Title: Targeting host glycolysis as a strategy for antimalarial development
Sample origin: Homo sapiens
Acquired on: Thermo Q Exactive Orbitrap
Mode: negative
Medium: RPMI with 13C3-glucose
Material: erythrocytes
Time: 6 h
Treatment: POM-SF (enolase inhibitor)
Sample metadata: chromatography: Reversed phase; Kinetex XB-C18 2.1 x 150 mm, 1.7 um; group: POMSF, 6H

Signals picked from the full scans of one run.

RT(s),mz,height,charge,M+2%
71,362.129,1.6e5,-,-
71,129.018,1.6e5,-,-
71,85.028,1.5e5,-,-
71,410.903,1.5e5,-,-
71,315.018,1.4e5,-,-
71,134.043,1.4e5,-,-
71,404.958,1.4e5,-,-
71,468.956,1.4e5,-,-
71,388.984,1.4e5,-,-
71,450.985,1.4e5,-,-
71,355.005,1.3e5,-,-
71,328.900,1.2e5,-,-
71,379.011,1.2e5,-,-
71,186.037,1.2e5,-,-
71,378.955,1.1e5,-,-
71,151.051,1.1e5,-,-
71,314.923,1.1e5,-,-
71,388.856,1.1e5,-,-
71,162.039,1.0e5,-,-
71,555.129,1.0e5,-,-
71,115.030,9.9e4,-,-
71,267.072,9.9e4,-,-
71,396.887,9.8e4,-,-
71,152.045,9.7e4,-,-
71,200.053,9.5e4,-,-
71,352.115,8.8e4,-,-
71,216.946,8.6e4,-,-
71,298.949,8.3e4,-,-
71,566.933,8.2e4,-,-
71,230.923,8.1e4,-,-
71,452.943,7.3e4,-,-
71,468.861,6.6e4,-,-
71,148.050,6.5e4,-,-
71,240.952,5.7e4,-,-
71,144.028,5.7e4,-,-
71,299.042,5.1e4,-,-
71,156.989,4.7e6,-,-
71,513.145,1.1e6,1,-
71,130.061,4.6e5,-,-
71,238.993,4.2e5,-,-
71,475.189,4.0e5,-,-
71,158.988,3.9e5,-,-
71,320.997,3.7e5,-,-
71,515.048,3.3e5,-,-
71,336.971,3.1e5,-,-
71,433.045,2.5e5,-,-
71,571.104,2.0e5,-,-
71,418.973,2.0e5,-,-
71,136.050,1.9e5,-,-
71,254.967,1.7e5,-,-
71,493.001,1.6e5,-,-
71,506.977,1.2e5,-,-
71,573.006,1.2e5,-,-
71,434.947,1.1e5,-,-
71,352.944,1.1e5,-,-
71,476.932,7.9e4,-,-
71,357.050,7.5e4,-,-
71,213.085,6.7e4,-,-
71,60.018,6.4e4,-,-
71,240.080,6.4e4,-,-
72,63.961,2.4e6,-,-
72,114.054,1.0e6,-,-
72,220.082,1.0e5,-,-
72,116.070,3.5e6,-,-
72,180.065,1.8e6,-,-
72,138.055,8.0e5,-,-
72,198.074,5.2e5,-,-
72,256.059,4.7e5,-,-
72,174.029,3.1e5,-,-
72,313.160,3.0e5,-,-
72,310.150,2.9e5,-,-
72,173.103,2.1e5,-,-
72,132.011,1.8e5,-,-
72,258.056,1.6e5,-,-
72,310.114,1.5e5,-,-
72,460.886,1.1e5,-,-
72,645.037,5.3e4,-,-
73,89.023,1.3e7,-,-
73,130.086,1.1e7,1,-
73,92.926,4.9e6,-,-
73,60.016,4.5e6,-,-
73,108.900,2.6e6,-,-
73,221.121,1.8e6,1,-
73,239.077,1.2e6,-,-
73,61.016,1.1e6,1,-
73,410.221,8.4e5,1,27
73,154.061,7.5e5,-,-
73,188.045,7.5e5,-,-
73,212.090,6.6e5,-,-
73,275.054,6.3e5,-,-
73,148.042,6.1e5,-,-
73,374.244,5.9e5,1,-
73,302.984,5.8e5,-,-
73,612.343,4.2e5,1,-
73,464.276,4.1e5,-,-
73,204.019,3.7e5,-,-
73,368.982,3.7e5,1,70
73,228.064,3.5e5,-,-
73,434.265,3.1e5,1,-
73,353.048,3.1e5,-,-
